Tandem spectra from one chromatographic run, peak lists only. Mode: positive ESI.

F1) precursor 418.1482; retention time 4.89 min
strong (>30%): 116.0728 303.0771
medium (5-30%): 69.9303 70.0738 72.0844 155.0839 156.0656 158.0328 211.0675 212.0610

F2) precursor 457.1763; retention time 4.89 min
strong (>30%): 166.0250 183.0475 227.0373 245.0634 281.0873 298.1187 342.1134 457.1762
medium (5-30%): 97.9944 116.0728

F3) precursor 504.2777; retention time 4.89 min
strong (>30%): 70.0620 116.0743 146.8974 175.1301 183.0456 184.0833 227.0373 232.1458 258.0620 269.0862

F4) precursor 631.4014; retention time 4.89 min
strong (>30%): 631.4086
medium (5-30%): 82.9004 91.9013 103.9948 296.9187 309.0244 314.8948 323.2415 559.1641 624.9908

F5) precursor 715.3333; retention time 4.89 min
strong (>30%): 57.0331 160.0444 168.8656 233.0632 259.2848 399.4178 438.5383 516.1290 538.1400 631.3839

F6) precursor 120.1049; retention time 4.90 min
strong (>30%): 58.0662 59.0751 102.0946
medium (5-30%): 43.0194 60.0839 103.0582
weak (<5%): 74.0993 77.0410 120.1060

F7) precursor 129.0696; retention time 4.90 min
strong (>30%): 58.0673 102.0932
medium (5-30%): 42.0351 55.0584 56.0482 59.0772 70.0667 82.0542 83.0643 103.0582

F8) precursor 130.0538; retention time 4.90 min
strong (>30%): 70.0656
medium (5-30%): 41.0397 43.0545 56.0493 84.0483 103.0596
weak (<5%): 42.0151 55.0542 57.0554 74.0981

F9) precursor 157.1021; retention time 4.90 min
strong (>30%): 70.0667
medium (5-30%): 42.0333
weak (<5%): 116.0728

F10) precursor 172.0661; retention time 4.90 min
strong (>30%): 70.0667 84.0470
medium (5-30%): 56.0514 82.0657 97.0493 101.0225 102.0591 107.9485 117.0590 172.0656

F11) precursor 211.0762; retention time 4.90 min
strong (>30%): 84.0444 130.0548
medium (5-30%): 56.9663 60.0556 68.0545 84.9565 89.0925 94.9618 102.0548 106.9056

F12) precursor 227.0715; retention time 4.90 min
strong (>30%): 70.0667 112.0534
medium (5-30%): 44.0487 48.9950 80.0501 83.0848 84.0509 95.0289 137.0756 210.0907

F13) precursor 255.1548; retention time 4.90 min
strong (>30%): 70.0667 98.9777 110.0717 154.0234
medium (5-30%): 72.0821 136.0098 156.0814 168.0375 214.0508
weak (<5%): 55.0573

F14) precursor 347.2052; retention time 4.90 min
strong (>30%): 86.0976
medium (5-30%): 87.0614 120.0721 126.0615 184.0909 209.0165 215.0657 241.0931

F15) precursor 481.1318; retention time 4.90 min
strong (>30%): 116.0728
medium (5-30%): 70.0667

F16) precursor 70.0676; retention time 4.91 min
strong (>30%): 70.0679
medium (5-30%): 41.0406 43.0554 68.0533
weak (<5%): 42.0361 43.9396 44.0496 44.2934 53.0437 54.0350

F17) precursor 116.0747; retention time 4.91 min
strong (>30%): 70.0679

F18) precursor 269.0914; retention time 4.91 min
strong (>30%): 70.0667

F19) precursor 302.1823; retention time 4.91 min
strong (>30%): 70.0656 169.1378
medium (5-30%): 72.0844 86.0976 104.1152 116.0728 160.0390 172.9516 184.0814 197.1415

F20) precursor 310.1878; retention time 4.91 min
strong (>30%): 70.0656 123.0798 170.0676 171.0734 213.1327
medium (5-30%): 98.0612 116.0712 122.0762 188.0785 189.0820

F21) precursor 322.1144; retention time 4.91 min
strong (>30%): 98.0640 102.0577 104.1066 171.0716 213.1306 263.0413
medium (5-30%): 70.0679 86.0989 116.0728 117.0605

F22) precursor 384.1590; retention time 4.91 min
strong (>30%): 269.0908
medium (5-30%): 70.0656 116.0743 154.0216 214.0240 223.0926
weak (<5%): 80.9845 93.9919 112.0117 136.0115

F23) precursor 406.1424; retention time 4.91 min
strong (>30%): 116.0758 154.0182 182.9809 248.0712 269.1023 291.0753
medium (5-30%): 43.9564 72.0749 133.1437 137.0542

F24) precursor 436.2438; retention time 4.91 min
strong (>30%): 84.0431 116.0758 126.0678 144.0700 186.0832 204.1023 233.1662 255.1309 291.0729 319.1260

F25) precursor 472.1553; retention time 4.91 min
strong (>30%): 116.0758 355.1147 357.0825
medium (5-30%): 46.0654 59.9511 90.9352 146.8242 175.9979 257.1597 291.0753

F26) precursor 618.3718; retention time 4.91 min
strong (>30%): 219.1387 382.2157 391.2335 400.2525 408.2518 471.3200 499.3050 600.3599
medium (5-30%): 40.9255 131.1196

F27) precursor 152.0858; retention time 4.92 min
strong (>30%): 56.0524 63.0076 107.0742 134.0599
medium (5-30%): 46.9761 58.8905 62.0154 65.0384 74.0267 81.0592

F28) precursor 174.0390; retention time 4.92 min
strong (>30%): 46.0674 101.0182
medium (5-30%): 43.0185 45.0344 58.9962 70.0679 71.0608 86.0663 87.0470 128.0305

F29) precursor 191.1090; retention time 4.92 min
strong (>30%): 56.0503 73.0109 74.0642 84.0431 86.0611 148.1161
medium (5-30%): 71.0643 87.0496 90.0195 101.0239

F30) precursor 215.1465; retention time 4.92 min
strong (>30%): 72.0820 98.9777
medium (5-30%): 40.9614 56.9652 58.0673 60.0806 70.0667 114.0542 116.0758 215.1502

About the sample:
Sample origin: Homo sapiens
MS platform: ABI Sciex 6600 TripleTOF
Preparation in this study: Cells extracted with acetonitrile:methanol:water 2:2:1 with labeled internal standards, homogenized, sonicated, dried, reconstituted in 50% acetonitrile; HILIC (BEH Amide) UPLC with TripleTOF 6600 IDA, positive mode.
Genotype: YEATS7 knockdown
Material: breast cancer cells
Strain: MCF-7
Sample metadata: chromatography: Reversed phase; ACQUITY UPLC BEH Amide (100 x 2.1mm,1.7um); sample source: MCF-7 cell
Dataset: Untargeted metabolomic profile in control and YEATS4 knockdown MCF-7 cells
